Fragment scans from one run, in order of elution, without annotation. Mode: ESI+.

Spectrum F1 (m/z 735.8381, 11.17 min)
117.097(51)
409.271(45)
419.266(39)
424.275(46)
438.292(42)
447.296(45)
453.297(51)
467.312(46)
482.316(63)
505.337(39)
511.338(40)
679.460(41)
709.470(42)
735.838(1000)

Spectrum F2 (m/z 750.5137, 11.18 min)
117.097(47)
388.249(40)
389.255(39)
417.267(43)
438.290(47)
446.289(51)
447.295(49)
467.314(41)
475.310(43)
504.328(43)
505.337(40)
679.463(42)
737.506(43)
750.514(1000)

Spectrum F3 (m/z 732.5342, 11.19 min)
117.097(1000)
175.138(922)
424.277(813)
438.291(842)
447.296(994)
453.295(801)
482.318(921)
496.332(695)
505.336(836)
540.356(730)
563.378(721)
621.418(887)
679.461(902)
709.471(781)

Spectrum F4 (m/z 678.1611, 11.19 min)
117.097(522)
175.138(390)
389.252(349)
409.270(337)
438.290(427)
447.295(577)
467.312(407)
496.333(326)
505.335(447)
563.377(327)
621.421(305)
674.702(1000)
674.952(941)
675.205(531)

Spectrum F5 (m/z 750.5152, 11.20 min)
117.098(53)
175.138(42)
438.293(43)
446.289(51)
447.295(54)
467.314(50)
475.310(41)
504.331(51)
505.337(44)
533.353(42)
563.377(43)
679.461(43)
737.505(52)
750.514(1000)

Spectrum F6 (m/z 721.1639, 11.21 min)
117.097(67)
389.254(49)
431.285(60)
438.291(64)
447.298(49)
460.308(60)
489.324(57)
496.335(52)
505.337(52)
621.421(52)
679.462(57)
701.481(58)
701.819(86)
721.164(1000)

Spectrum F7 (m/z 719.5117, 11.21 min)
117.098(487)
175.138(425)
389.255(353)
433.280(358)
447.295(424)
460.307(340)
491.322(354)
505.336(415)
621.417(359)
679.462(333)
716.158(872)
716.490(1000)
716.827(707)
717.162(483)

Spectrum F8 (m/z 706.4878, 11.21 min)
389.254(110)
409.270(111)
438.292(107)
447.298(108)
467.315(120)
505.335(114)
563.377(101)
621.421(104)
686.807(551)
687.141(570)
687.475(311)
687.809(135)
702.822(122)
706.487(1000)

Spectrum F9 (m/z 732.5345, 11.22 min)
117.097(1000)
175.138(757)
409.270(686)
419.264(640)
424.277(799)
438.292(809)
447.294(807)
453.295(827)
467.313(767)
482.319(716)
540.360(640)
563.376(659)
651.429(654)
679.461(758)

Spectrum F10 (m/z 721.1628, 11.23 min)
117.097(61)
389.254(53)
402.262(48)
409.269(43)
431.284(49)
438.290(62)
447.295(57)
467.313(47)
496.331(47)
505.336(55)
518.347(47)
665.446(46)
679.465(54)
721.163(1000)

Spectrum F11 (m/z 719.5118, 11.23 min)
117.097(817)
175.138(578)
389.254(612)
438.292(604)
447.295(659)
467.312(504)
489.324(537)
505.337(589)
563.377(528)
621.420(638)
679.458(588)
716.160(575)
716.493(1000)
716.826(590)

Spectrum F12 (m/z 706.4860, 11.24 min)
409.272(82)
438.291(75)
447.294(118)
467.312(112)
496.333(86)
505.334(85)
563.378(79)
621.419(77)
679.461(94)
686.807(325)
687.139(346)
687.475(220)
687.808(84)
706.487(1000)

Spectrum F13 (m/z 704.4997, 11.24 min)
389.253(78)
447.297(78)
467.311(82)
505.335(81)
563.381(75)
621.419(74)
679.461(81)
686.803(152)
687.139(139)
701.481(834)
701.815(1000)
702.151(684)
702.485(335)
702.819(141)

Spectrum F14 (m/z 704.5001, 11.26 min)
389.254(111)
409.272(104)
447.297(133)
505.337(111)
563.379(107)
621.421(132)
679.462(111)
686.807(165)
687.142(123)
701.482(870)
701.816(1000)
702.150(729)
702.485(373)
702.820(126)

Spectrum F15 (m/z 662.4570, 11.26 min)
117.097(489)
133.091(333)
175.140(324)
432.277(338)
439.284(333)
447.292(344)
490.318(323)
497.322(347)
563.373(366)
659.936(521)
660.193(1000)
660.446(633)
660.691(328)
662.456(359)

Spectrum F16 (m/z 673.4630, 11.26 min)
108.093(380)
115.082(512)
117.098(687)
175.138(608)
389.254(390)
447.292(408)
482.318(376)
505.337(411)
563.376(469)
621.420(418)
652.941(355)
670.442(409)
671.197(465)
673.461(1000)

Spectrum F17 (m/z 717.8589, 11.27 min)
117.098(821)
175.138(936)
402.263(734)
409.273(981)
431.285(888)
433.280(860)
438.292(907)
447.296(1000)
460.306(967)
467.312(803)
489.325(833)
621.420(746)
665.446(759)
679.460(866)

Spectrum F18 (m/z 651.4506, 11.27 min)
117.097(319)
439.281(193)
461.293(207)
468.304(216)
519.333(217)
647.945(373)
648.195(486)
648.442(551)
648.692(353)
648.935(757)
649.185(1000)
649.433(945)
649.687(348)
649.938(237)

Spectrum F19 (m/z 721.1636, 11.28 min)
117.097(43)
409.270(48)
431.283(53)
433.281(42)
438.292(50)
447.294(51)
460.305(48)
467.312(43)
489.326(54)
496.333(41)
518.347(40)
621.420(42)
679.463(45)
721.164(1000)

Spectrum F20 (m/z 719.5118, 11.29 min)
117.097(1000)
175.138(774)
431.283(805)
433.280(718)
438.292(691)
447.296(804)
460.306(820)
467.313(693)
491.321(711)
505.338(832)
563.377(698)
621.420(779)
665.448(751)
679.463(848)

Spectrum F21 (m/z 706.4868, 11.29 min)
380.249(60)
389.254(68)
409.270(82)
438.291(93)
447.295(74)
467.313(98)
496.335(71)
505.336(85)
563.379(66)
621.422(84)
679.463(70)
686.806(92)
687.140(92)
706.488(1000)

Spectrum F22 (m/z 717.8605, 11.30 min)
117.097(939)
389.255(644)
402.263(644)
409.272(811)
431.284(754)
433.280(646)
438.292(802)
447.296(740)
460.305(1000)
467.313(771)
489.324(658)
563.381(654)
621.422(641)
665.447(718)

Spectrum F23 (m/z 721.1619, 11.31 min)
117.097(41)
402.262(41)
409.269(38)
431.283(49)
433.279(42)
438.291(42)
447.296(44)
460.302(47)
467.311(42)
489.324(47)
496.331(38)
505.336(43)
679.462(38)
721.162(1000)

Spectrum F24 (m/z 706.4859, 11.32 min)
117.097(59)
380.248(60)
389.253(62)
409.269(92)
438.291(82)
447.295(78)
467.311(74)
496.332(81)
505.335(66)
525.353(59)
563.378(60)
621.417(64)
679.461(79)
706.486(1000)

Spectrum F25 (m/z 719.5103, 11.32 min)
117.097(1000)
175.138(960)
431.283(968)
433.279(715)
438.289(869)
447.294(947)
460.303(900)
467.312(801)
489.322(836)
505.335(979)
563.377(746)
621.418(794)
665.445(800)
679.462(852)

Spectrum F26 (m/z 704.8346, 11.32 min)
117.097(476)
389.254(614)
409.269(680)
438.291(693)
447.295(821)
467.312(621)
496.332(536)
505.335(652)
563.377(610)
621.418(648)
679.461(778)
701.479(679)
701.815(1000)
702.149(626)

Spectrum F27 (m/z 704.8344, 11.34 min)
117.097(704)
389.254(764)
409.271(754)
438.291(867)
447.295(1000)
467.311(827)
496.334(686)
505.337(775)
525.354(593)
563.378(786)
621.419(871)
679.461(934)
701.814(808)
702.149(534)

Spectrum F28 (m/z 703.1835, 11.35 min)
117.097(536)
380.249(596)
389.253(695)
409.268(860)
438.291(1000)
447.295(921)
467.311(882)
496.332(788)
505.335(762)
525.352(625)
563.378(680)
621.420(765)
679.462(920)
701.481(677)

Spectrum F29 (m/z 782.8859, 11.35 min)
117.097(902)
175.138(1000)
410.261(590)
439.279(885)
467.309(638)
468.301(685)
496.330(514)
526.343(803)
563.377(500)
621.420(669)
679.461(644)
737.502(836)
779.531(740)
779.868(587)

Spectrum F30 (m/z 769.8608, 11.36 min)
99.087(40)
117.097(38)
175.138(37)
389.254(36)
446.289(41)
447.294(37)
467.312(45)
475.310(45)
504.330(47)
563.376(41)
621.419(36)
679.460(38)
721.164(44)
769.861(1000)

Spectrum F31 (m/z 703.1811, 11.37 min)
117.097(568)
175.138(466)
380.247(590)
389.252(693)
409.269(784)
438.290(1000)
447.294(902)
467.310(968)
496.331(780)
505.335(762)
525.352(613)
563.376(714)
621.417(754)
679.460(841)

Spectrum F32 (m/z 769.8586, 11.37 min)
117.096(53)
175.138(34)
417.266(34)
446.287(40)
447.294(37)
467.311(33)
475.309(45)
504.329(40)
533.350(39)
621.417(39)
679.460(41)
721.160(38)
737.500(36)
769.860(1000)

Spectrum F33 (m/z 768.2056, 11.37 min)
117.097(1000)
175.137(824)
446.289(748)
447.296(650)
467.310(627)
475.306(791)
504.329(654)
505.332(676)
563.378(796)
621.418(627)
737.502(743)
764.850(969)
765.188(974)
765.518(757)

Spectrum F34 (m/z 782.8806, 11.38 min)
117.097(1000)
157.127(551)
175.138(904)
410.259(560)
439.280(601)
447.294(650)
468.302(632)
497.323(660)
526.346(600)
555.364(678)
621.417(609)
679.462(630)
737.504(690)
779.525(535)

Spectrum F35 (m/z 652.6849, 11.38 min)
117.097(36)
133.091(34)
438.293(43)
446.292(43)
447.284(42)
467.310(51)
511.333(40)
518.345(35)
525.349(55)
540.360(41)
554.368(41)
621.407(35)
649.426(47)
652.686(1000)

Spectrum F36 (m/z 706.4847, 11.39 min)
117.097(45)
380.247(45)
389.252(54)
409.268(66)
438.290(76)
447.293(71)
467.310(72)
496.331(63)
505.334(62)
525.351(50)
563.376(57)
621.417(63)
679.459(74)
706.485(1000)

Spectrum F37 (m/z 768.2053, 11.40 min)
117.097(1000)
175.137(805)
409.269(534)
438.290(529)
446.289(650)
447.295(639)
475.308(641)
504.330(591)
505.335(619)
533.348(523)
563.376(552)
679.457(543)
764.854(575)
765.184(524)

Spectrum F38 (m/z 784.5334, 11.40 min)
99.087(37)
117.097(52)
409.267(42)
410.258(37)
439.279(52)
467.310(45)
468.302(48)
496.328(40)
497.321(56)
505.335(38)
526.343(44)
555.361(44)
737.501(52)
784.535(1000)

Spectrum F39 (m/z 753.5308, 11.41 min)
117.097(320)
175.138(295)
419.265(298)
438.290(317)
447.294(304)
453.295(373)
482.316(298)
706.151(455)
706.484(557)
706.820(319)
750.176(702)
750.512(1000)
750.845(694)
751.177(349)

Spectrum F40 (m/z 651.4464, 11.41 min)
117.098(423)
389.252(331)
393.209(323)
431.281(343)
438.292(441)
447.293(425)
467.311(328)
489.318(334)
525.354(362)
547.361(285)
648.441(1000)
648.690(249)
649.431(324)
651.447(318)

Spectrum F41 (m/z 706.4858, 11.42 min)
117.097(39)
380.249(43)
389.253(52)
409.269(61)
438.290(72)
447.294(63)
467.311(70)
496.332(59)
505.336(59)
525.353(48)
563.375(52)
621.419(58)
679.461(71)
706.486(1000)

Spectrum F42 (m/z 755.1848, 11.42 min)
117.097(39)
395.255(42)
424.274(39)
438.291(41)
447.295(44)
453.296(41)
482.316(42)
496.332(40)
511.339(39)
679.460(43)
706.151(52)
706.484(59)
706.821(45)
755.185(1000)

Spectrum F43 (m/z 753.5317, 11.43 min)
117.097(601)
175.138(593)
424.276(538)
447.293(497)
453.293(519)
505.335(475)
511.337(569)
706.151(610)
706.487(689)
706.819(567)
737.504(503)
750.179(510)
750.514(1000)
750.847(709)

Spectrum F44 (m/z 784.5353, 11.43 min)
99.087(40)
117.097(60)
409.269(41)
410.260(41)
438.289(40)
439.280(54)
447.293(41)
467.308(47)
468.300(45)
497.325(46)
526.342(43)
555.364(45)
737.501(42)
784.536(1000)

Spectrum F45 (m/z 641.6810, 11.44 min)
117.098(50)
157.129(35)
175.137(38)
409.272(40)
431.280(35)
438.288(49)
467.313(57)
475.309(32)
518.348(35)
541.356(33)
547.370(35)
554.371(36)
563.370(38)
641.681(1000)

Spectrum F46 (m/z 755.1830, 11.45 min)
117.096(44)
395.254(41)
424.274(45)
447.296(43)
453.294(52)
467.309(42)
482.316(49)
511.337(44)
679.460(38)
706.151(39)
706.485(56)
709.465(37)
737.500(40)
755.183(1000)

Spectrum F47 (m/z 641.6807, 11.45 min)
117.097(44)
380.245(35)
409.270(33)
438.286(49)
447.293(31)
467.310(61)
489.827(30)
496.326(45)
525.356(44)
547.369(31)
554.367(32)
592.377(39)
621.411(34)
641.679(1000)

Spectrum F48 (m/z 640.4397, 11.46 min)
117.098(222)
133.092(222)
380.247(244)
409.266(284)
438.290(374)
447.291(234)
467.312(318)
563.369(238)
637.184(1000)
637.440(823)
637.687(404)
637.938(281)
638.177(384)
638.425(245)

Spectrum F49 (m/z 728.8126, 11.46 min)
706.151(817)
706.484(1000)
706.820(691)
707.154(366)
707.490(151)
707.824(53)
725.157(177)
725.497(695)
725.831(822)
726.165(609)
726.500(317)
726.836(120)
727.165(52)

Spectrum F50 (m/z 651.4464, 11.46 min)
380.254(529)
389.250(521)
409.269(545)
438.289(678)
447.290(729)
467.309(562)
496.333(844)
496.834(535)
525.354(881)
525.847(537)
554.371(777)
621.418(662)
648.441(1000)
651.444(906)

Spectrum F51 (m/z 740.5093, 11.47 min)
117.096(64)
409.269(58)
431.283(66)
438.290(56)
447.295(48)
460.301(70)
467.310(56)
489.321(51)
720.827(152)
721.159(135)
721.495(86)
723.487(48)
737.502(59)
740.508(1000)

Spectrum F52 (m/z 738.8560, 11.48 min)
117.097(224)
389.251(148)
409.269(167)
447.296(154)
467.310(167)
489.323(195)
505.334(142)
720.823(334)
721.161(313)
721.493(179)
735.501(715)
735.835(1000)
736.171(716)
736.501(375)

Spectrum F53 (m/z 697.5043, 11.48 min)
117.097(1000)
175.138(679)
380.249(550)
389.255(562)
409.270(634)
438.290(845)
447.294(977)
467.312(738)
496.333(522)
505.336(803)
525.352(493)
563.377(634)
621.415(606)
679.458(542)

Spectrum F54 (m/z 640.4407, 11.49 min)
117.096(284)
380.250(430)
409.265(432)
431.283(320)
438.290(517)
467.310(385)
496.331(456)
563.367(309)
621.406(399)
636.933(652)
637.185(942)
637.437(1000)
637.688(343)
637.928(297)

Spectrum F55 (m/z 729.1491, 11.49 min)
706.152(711)
706.486(763)
706.820(490)
707.155(263)
707.489(120)
707.824(40)
725.497(694)
725.831(1000)
726.167(715)
726.502(384)
726.835(141)
727.168(52)
727.476(43)

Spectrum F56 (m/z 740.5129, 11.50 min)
117.098(62)
409.271(55)
438.292(57)
447.298(51)
460.304(50)
467.314(51)
489.325(53)
496.332(59)
505.339(47)
720.831(65)
721.164(60)
721.498(47)
737.507(56)
740.511(1000)

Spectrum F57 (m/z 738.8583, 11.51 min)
117.097(618)
175.139(429)
438.292(375)
447.295(412)
460.306(391)
467.312(444)
489.327(423)
505.339(380)
679.464(389)
720.829(357)
735.505(917)
735.840(1000)
736.173(569)
736.500(406)

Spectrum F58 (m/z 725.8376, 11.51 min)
409.272(70)
438.291(108)
447.297(73)
467.313(79)
496.335(73)
505.337(70)
679.463(72)
706.154(494)
706.489(475)
706.824(282)
707.158(129)
722.171(95)
722.494(87)
725.837(1000)

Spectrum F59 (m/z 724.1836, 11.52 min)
467.312(46)
621.421(50)
679.462(57)
706.155(214)
706.490(191)
706.823(92)
720.830(637)
720.996(52)
721.164(1000)
721.243(62)
721.498(651)
721.833(332)
722.167(152)
722.489(71)

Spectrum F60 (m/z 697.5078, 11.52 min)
117.097(789)
175.140(915)
389.253(673)
409.270(771)
438.292(722)
447.296(1000)
467.313(887)
496.334(860)
505.339(912)
525.356(564)
563.380(712)
621.418(805)
678.208(573)
679.462(632)

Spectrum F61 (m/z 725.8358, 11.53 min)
117.098(73)
380.249(65)
389.255(68)
409.270(78)
438.292(101)
467.312(83)
496.334(63)
621.424(66)
679.461(78)
706.153(302)
706.488(338)
706.823(200)
707.159(85)
725.836(1000)

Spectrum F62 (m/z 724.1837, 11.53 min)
438.292(90)
447.297(96)
467.310(79)
621.422(78)
679.465(83)
706.154(237)
706.490(226)
706.824(93)
720.829(611)
721.164(1000)
721.497(718)
721.833(310)
722.166(141)
722.490(89)

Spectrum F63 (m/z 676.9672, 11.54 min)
87.051(149)
117.096(231)
133.090(228)
157.127(168)
446.290(157)
555.369(163)
673.464(611)
673.710(646)
673.963(1000)
674.213(715)
674.454(553)
674.703(438)
674.957(449)
675.451(221)

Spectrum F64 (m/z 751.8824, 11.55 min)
117.098(552)
395.256(609)
409.272(562)
424.276(581)
438.292(662)
447.296(670)
453.298(715)
467.314(582)
482.319(627)
496.332(578)
511.339(548)
540.359(542)
725.837(1000)
726.172(709)

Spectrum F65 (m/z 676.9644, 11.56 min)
99.086(156)
117.097(218)
133.091(178)
447.291(163)
468.305(165)
673.461(430)
673.710(1000)
673.961(871)
674.214(507)
674.451(376)
674.704(333)
674.949(274)
675.202(190)
675.446(156)

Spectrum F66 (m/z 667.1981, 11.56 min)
117.096(41)
157.128(44)
226.952(44)
388.247(48)
461.293(44)
475.309(47)
504.327(52)
533.351(43)
584.381(41)
663.695(135)
663.943(122)
664.196(84)
664.443(43)
667.196(1000)

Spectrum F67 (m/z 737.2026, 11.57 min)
117.097(948)
389.253(684)
409.270(732)
431.281(796)
433.280(719)
438.289(917)
447.296(871)
460.301(1000)
467.311(750)
489.325(896)
496.331(871)
518.344(713)
525.352(726)
679.459(687)

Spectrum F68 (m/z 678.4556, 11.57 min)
177.118(55)
388.245(54)
447.290(57)
482.311(64)
497.323(56)
511.330(65)
519.333(56)
526.346(59)
533.353(72)
562.371(58)
674.954(73)
675.451(71)
676.463(60)
678.454(1000)

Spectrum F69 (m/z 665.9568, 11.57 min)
99.087(200)
226.955(279)
439.281(232)
446.286(220)
526.345(203)
662.449(626)
662.702(938)
662.955(1000)
663.208(499)
663.446(735)
663.695(930)
663.943(646)
664.197(324)
664.454(222)

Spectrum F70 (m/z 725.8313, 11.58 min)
380.248(62)
389.251(65)
409.270(70)
438.288(91)
447.293(71)
467.309(94)
496.331(88)
505.335(65)
525.351(64)
621.418(59)
679.458(66)
706.149(90)
706.484(77)
725.831(1000)

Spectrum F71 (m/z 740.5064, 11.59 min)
402.260(39)
409.269(37)
431.282(46)
438.289(47)
447.292(40)
460.302(53)
467.309(43)
489.321(45)
496.331(36)
547.362(36)
621.418(36)
723.486(40)
737.499(43)
740.507(1000)

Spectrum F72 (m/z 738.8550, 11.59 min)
117.096(1000)
175.137(737)
409.268(737)
431.280(858)
433.279(714)
438.288(882)
447.295(841)
460.302(803)
467.311(926)
489.323(865)
496.331(743)
505.336(692)
679.458(701)
723.484(727)

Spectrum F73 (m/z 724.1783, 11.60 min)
117.097(407)
389.251(443)
409.269(516)
438.288(599)
447.293(610)
467.310(534)
496.331(468)
505.334(463)
563.375(471)
621.416(513)
679.459(523)
720.824(768)
721.161(1000)
721.491(770)

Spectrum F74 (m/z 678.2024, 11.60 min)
117.097(47)
389.245(39)
475.307(44)
490.312(35)
496.326(44)
505.332(38)
518.348(34)
525.354(33)
593.385(35)
621.405(35)
675.453(41)
675.951(56)
676.451(35)
678.203(1000)

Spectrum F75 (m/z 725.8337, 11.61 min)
380.248(53)
389.253(51)
409.269(74)
438.290(89)
447.293(74)
467.310(82)
467.812(45)
496.331(70)
505.335(59)
525.352(59)
563.377(55)
621.419(59)
679.459(69)
725.833(1000)

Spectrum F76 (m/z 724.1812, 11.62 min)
389.253(729)
409.270(822)
438.290(869)
447.294(917)
467.310(894)
496.332(774)
505.335(775)
525.353(717)
563.377(757)
621.418(691)
679.460(860)
720.826(604)
721.163(1000)
721.496(886)

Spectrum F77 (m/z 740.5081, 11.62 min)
117.097(38)
402.262(36)
431.281(44)
438.291(49)
447.295(36)
460.303(52)
467.311(40)
489.323(47)
496.332(40)
518.344(37)
679.459(35)
723.487(37)
737.501(50)
740.508(1000)

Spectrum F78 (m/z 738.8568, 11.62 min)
117.097(983)
175.137(842)
409.270(836)
431.281(946)
438.288(1000)
460.303(896)
467.310(894)
489.323(859)
505.335(940)
518.343(815)
525.352(794)
621.418(812)
679.460(894)
723.489(880)

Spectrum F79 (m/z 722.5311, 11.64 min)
117.097(557)
380.250(649)
389.254(617)
409.270(852)
438.291(950)
447.296(804)
467.313(1000)
496.333(847)
505.337(739)
525.354(803)
554.375(535)
563.378(657)
621.422(667)
679.460(755)

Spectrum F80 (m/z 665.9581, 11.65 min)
117.096(184)
226.957(266)
438.292(188)
447.289(205)
467.312(209)
525.355(181)
548.359(179)
662.453(427)
662.704(1000)
662.955(878)
663.208(439)
663.452(346)
663.698(310)
663.946(287)

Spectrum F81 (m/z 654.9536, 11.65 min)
117.097(233)
175.139(224)
431.286(248)
468.303(229)
482.315(235)
504.329(305)
518.342(211)
651.446(548)
651.699(878)
651.947(1000)
652.191(322)
652.445(769)
652.688(769)
652.941(424)

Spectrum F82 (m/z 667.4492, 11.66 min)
175.140(43)
226.955(51)
417.267(46)
424.274(43)
431.279(52)
460.302(58)
467.306(64)
482.314(64)
496.331(58)
497.325(61)
525.346(48)
554.370(46)
663.954(44)
667.451(1000)

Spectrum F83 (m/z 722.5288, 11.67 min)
117.097(541)
380.248(565)
389.253(584)
409.269(804)
438.291(956)
447.295(720)
467.311(1000)
496.333(846)
505.336(647)
525.352(663)
554.373(505)
563.377(591)
621.420(685)
679.460(719)

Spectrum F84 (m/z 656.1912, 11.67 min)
395.258(41)
424.275(36)
431.280(34)
439.280(37)
447.296(33)
475.313(33)
496.335(30)
504.330(31)
547.362(43)
621.422(30)
652.691(32)
652.935(32)
653.416(30)
656.191(1000)

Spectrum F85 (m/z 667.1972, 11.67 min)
117.097(47)
175.138(46)
226.956(62)
388.242(35)
432.274(38)
438.289(42)
482.318(35)
496.835(37)
504.332(41)
525.346(42)
554.369(43)
555.364(36)
612.411(43)
667.197(1000)

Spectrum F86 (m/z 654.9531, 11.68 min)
117.097(220)
175.137(193)
431.280(220)
432.278(212)
446.288(192)
453.295(180)
482.314(251)
511.335(193)
651.444(648)
651.695(818)
651.949(1000)
652.193(427)
652.439(499)
652.696(374)

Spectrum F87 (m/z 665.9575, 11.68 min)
117.097(223)
175.140(135)
226.955(223)
380.247(135)
438.293(163)
447.294(134)
467.309(142)
643.421(140)
662.457(456)
662.705(788)
662.952(1000)
663.206(499)
663.454(364)
663.693(281)

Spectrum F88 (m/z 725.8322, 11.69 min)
380.248(45)
389.253(47)
409.269(61)
438.289(78)
447.294(61)
467.310(71)
467.812(39)
496.331(71)
505.334(51)
525.352(49)
563.377(49)
621.418(56)
679.459(58)
725.832(1000)

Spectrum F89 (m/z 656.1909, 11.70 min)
117.097(41)
402.259(33)
424.272(36)
431.279(39)
439.280(35)
446.283(33)
453.296(32)
467.315(40)
468.304(31)
496.332(34)
497.328(32)
504.333(31)
525.355(32)
656.189(1000)

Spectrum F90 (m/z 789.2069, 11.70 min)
117.097(51)
409.269(41)
417.263(34)
438.287(38)
446.286(36)
447.292(41)
467.311(34)
475.308(43)
496.329(34)
504.327(40)
505.335(33)
533.350(34)
740.506(49)
789.206(1000)

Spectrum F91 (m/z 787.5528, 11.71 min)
117.097(1000)
157.126(618)
175.137(806)
409.268(648)
438.289(634)
446.289(819)
447.293(589)
475.309(877)
504.327(590)
505.335(584)
533.348(663)
591.390(550)
737.500(685)
740.509(764)

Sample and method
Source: Mus musculus
MS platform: impact
Study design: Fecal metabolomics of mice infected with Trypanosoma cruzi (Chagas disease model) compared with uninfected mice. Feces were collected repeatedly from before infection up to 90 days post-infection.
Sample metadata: health: Chagas disease (infected); extract: 50% methanol; treatment: Trypanosoma cruzi infection (CL+Luc); method: LC-MS C18 positive ESI, maXis Impact; time: day 21 post-infection; material: feces; infection phase: post; latitude and longitude as deposited: 32.84 N, 117.26 W
